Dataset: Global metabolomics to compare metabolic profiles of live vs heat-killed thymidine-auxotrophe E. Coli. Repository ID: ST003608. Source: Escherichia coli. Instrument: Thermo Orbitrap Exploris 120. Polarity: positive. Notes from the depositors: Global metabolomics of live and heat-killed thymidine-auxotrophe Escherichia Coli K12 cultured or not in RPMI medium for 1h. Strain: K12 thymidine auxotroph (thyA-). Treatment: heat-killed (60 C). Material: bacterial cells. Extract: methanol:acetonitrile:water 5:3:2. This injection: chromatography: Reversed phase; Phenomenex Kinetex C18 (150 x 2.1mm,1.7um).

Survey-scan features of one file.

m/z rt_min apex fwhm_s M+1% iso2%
129.525 3.77 2.6e5 5 - -
409.162 3.77 2.5e5 2 - -
161.995 3.77 2.3e5 2 - -
156.011 3.77 2.2e5 17 - -
179.991 3.77 2.1e5 3 - -
92.006 3.77 2.1e5 2 - -
137.964 3.77 1.6e5 4 - -
275.123 3.77 1.5e5 3 - -
177.981 3.77 1.4e5 2 - -
108.023 3.78 7.8e5 4 - -
318.887 3.78 7.3e5 14 - -
387.180 3.78 2.4e5 3 - -
150.996 3.78 2.0e5 4 - -
260.610 3.78 1.7e5 2 - -
303.884 3.78 1.3e5 1 - -
206.018 3.78 1.2e5 2 - -
125.530 3.78 5.5e5 5 - -
119.514 3.78 3.4e5 3 - -
142.967 3.78 2.6e5 5 - -
191.001 3.78 2.4e5 4 - -
96.011 3.78 2.2e5 4 - -
161.494 3.78 1.3e5 3 - -
196.017 3.78 5.3e5 15 - -
142.959 3.78 3.1e5 6 - -
155.975 3.78 2.5e5 4 - -
117.025 3.78 2.4e5 4 - -
166.954 3.78 2.2e5 4 - -
155.987 3.78 1.9e5 12 - -
87.510 3.78 1.7e5 2 - -
127.972 3.78 1.7e5 2 - -
316.891 3.78 1.6e5 2 - -
120.037 3.78 1.4e5 4 - -
131.930 3.79 4.4e5 4 - -
213.983 3.79 4.4e5 6 - -
215.980 3.79 1.9e5 4 - -
168.999 3.79 1.8e5 6 - -
197.992 3.79 1.1e5 2 - -
160.972 3.79 1.1e5 2 - -
90.005 3.79 6.5e5 11 - -
149.988 3.79 4.6e5 4 - -
193.504 3.79 2.4e5 2 - -
94.547 3.79 2.1e5 4 - -
133.927 3.79 2.0e5 4 - -
308.858 3.79 1.6e5 5 - -
146.961 3.79 1.3e5 2 - -
110.024 3.80 5.0e5 4 - -
137.038 3.80 3.4e5 4 - -
277.860 3.80 2.5e5 5 - -
193.006 3.80 1.8e5 4 - -
149.940 3.80 1.5e5 5 - -
318.908 3.80 1.1e5 4 - -
168.484 3.80 3.3e5 15 - -
142.962 3.80 2.9e5 5 - -
170.961 3.80 2.7e5 6 - -
295.871 3.80 1.9e5 7 - -
67.996 3.80 1.7e5 5 - -
109.516 3.80 1.5e5 4 - -
117.530 3.81 1.9e5 7 - -
309.264 3.81 1.7e5 4 - -
132.004 3.81 9.3e4 2 - -
149.956 3.81 2.0e5 2 - -
154.994 3.81 1.6e5 4 - -
105.016 3.82 3.0e5 5 - -
119.029 3.82 1.9e5 2 - -
170.469 3.82 1.6e5 5 - -
96.961 3.82 1.6e5 14 - -
112.528 3.82 3.0e5 16 - -
201.976 3.82 2.9e5 3 - -
280.915 3.82 2.2e5 4 - -
203.971 3.82 1.8e5 1 - -
111.541 3.82 1.2e5 3 - -
199.975 3.83 3.3e5 2 - -
200.000 3.83 2.6e5 18 - -
241.884 3.83 4.4e5 4 - -
259.894 3.83 2.5e5 5 - -
252.973 3.83 1.7e5 4 - -
971.806 3.83 1.7e5 2 - -
313.929 3.83 1.4e5 3 - -
112.024 3.83 1.3e5 1 - -
158.003 3.83 8.2e5 22 - -
199.029 3.83 2.2e5 12 - -
122.964 3.83 1.4e5 6 - -
112.967 3.83 1.2e5 5 - -
242.035 3.84 4.5e5 19 - -
105.520 3.84 1.8e5 9 - -
69.994 3.84 1.7e5 2 - -
173.959 3.84 9.8e4 2 - -
119.025 3.84 1.8e5 8 - -
69.495 3.84 1.3e5 3 - -
154.994 3.85 2.3e5 3 - -
107.020 3.85 2.3e5 18 - -
247.943 3.85 1.5e5 11 - -
184.990 3.85 1.1e5 5 - -
224.992 3.85 9.8e4 6 - -
119.029 3.86 1.9e5 2 - -
326.920 3.86 1.9e5 11 - -
154.475 3.86 9.3e4 6 - -
163.984 3.86 7.8e4 1 - -
99.011 3.87 5.9e5 23 - -
176.013 3.87 1.8e5 12 - -
120.037 3.87 1.7e5 3 - -
200.991 3.87 1.1e5 7 - -
329.918 3.87 1.1e5 8 - -
316.891 3.87 8.9e4 6 - -
181.996 3.88 1.7e5 9 - -
306.892 3.88 1.3e5 10 - -
92.504 3.88 1.2e5 9 - -
197.001 3.88 1.1e5 8 - -
96.011 3.88 1.1e5 4 - -
312.943 3.88 9.2e4 4 - -
131.035 3.88 3.5e5 2 - -
110.542 3.88 1.6e5 5 - -
118.538 3.88 1.5e5 4 - -
94.547 3.88 1.2e5 4 - -
425.215 3.88 1.6e5 2 - -
386.874 3.88 8.9e4 6 - -
127.972 3.88 8.8e4 9 - -
172.991 3.88 7.9e4 3 - -
111.969 3.89 8.9e5 21 - -
117.024 3.89 1.3e5 3 - -
166.983 3.89 7.4e4 1 - -
111.541 3.89 6.5e4 2 - -
131.035 3.89 3.6e5 2 - -
149.940 3.89 9.6e4 13 - -
83.536 3.89 9.4e4 5 - -
121.023 3.89 9.2e4 3 - -
154.986 3.90 1.5e5 3 - -
72.937 3.90 1.1e5 7 - -
187.959 3.90 1.1e5 5 - -
199.975 3.90 8.8e4 4 - -
102.092 3.90 7.0e4 2 - -
89.011 3.90 2.0e5 15 - -
138.480 3.90 1.8e5 7 - -
89.003 3.90 1.2e5 3 - -
213.946 3.90 1.0e5 3 - -
290.913 3.90 7.9e4 5 - -
173.001 3.91 9.5e4 11 - -
101.011 3.91 8.6e4 8 - -
114.972 3.91 8.2e4 1 - -
110.023 3.91 7.6e5 3 - -
153.011 3.91 8.8e4 10 - -
117.026 3.91 7.4e4 1 - -
133.033 3.92 9.6e4 2 - -
193.989 3.92 9.2e4 8 - -
193.504 3.92 6.1e4 11 - -
114.967 3.92 4.4e5 16 - -
288.892 3.92 1.3e5 5 - -
295.871 3.92 1.1e5 7 - -
145.954 3.92 1.0e5 3 - -
114.558 3.92 9.8e4 4 - -
197.993 3.93 1.9e5 5 - -
247.468 3.93 8.3e4 3 - -
193.999 3.93 5.9e4 3 - -
109.524 3.93 5.0e5 9 - -
131.035 3.93 2.4e5 4 - -
82.022 3.93 1.3e5 7 - -
150.014 3.93 1.1e5 11 - -
120.536 3.93 1.0e5 4 - -
225.987 3.93 7.6e4 2 - -
280.915 3.93 6.7e4 4 - -
172.995 3.93 5.4e4 5 - -
119.029 3.94 2.4e5 4 - -
173.959 3.94 1.1e5 4 - -
99.056 3.94 9.4e4 5 - -
69.494 3.94 8.7e4 3 - -
190.967 3.94 6.1e4 2 - -
119.957 3.94 5.6e4 4 - -
285.894 3.94 2.4e5 11 - -
174.021 3.94 2.1e5 17 - -
120.037 3.94 1.4e5 2 - -
202.011 3.94 1.1e5 2 - -
300.921 3.94 8.9e4 6 - -
113.518 3.94 8.7e4 6 - -
172.991 3.94 7.5e4 3 - -
87.004 3.95 7.0e5 24 - -
305.899 3.95 4.8e5 13 - -
163.991 3.95 2.0e5 4 - -
182.990 3.95 1.5e5 3 - -
359.819 3.95 1.4e5 8 - -
199.013 3.95 1.4e5 8 - -
74.060 3.95 7.5e4 6 - -
114.961 3.95 7.0e4 8 - -
156.976 3.95 2.5e5 7 - -
213.946 3.95 1.1e5 3 - -
246.862 3.95 1.1e5 5 - -
481.726 3.95 1.0e5 7 - -
396.903 3.96 2.7e5 15 - -
98.016 3.96 2.5e5 1 - -
149.956 3.96 1.9e5 2 - -
302.896 3.96 1.4e5 4 - -
146.973 3.96 1.3e5 5 - -
154.986 3.96 1.2e5 4 - -
122.964 3.96 1.0e5 9 - -
160.984 3.96 8.5e4 5 - -
215.024 3.96 7.6e4 8 - -
170.980 3.96 6.0e4 3 - -
176.972 3.96 9.3e5 6 - -
227.983 3.96 4.2e5 20 - -
294.863 3.96 2.8e5 19 - -
404.816 3.96 2.3e5 15 - -
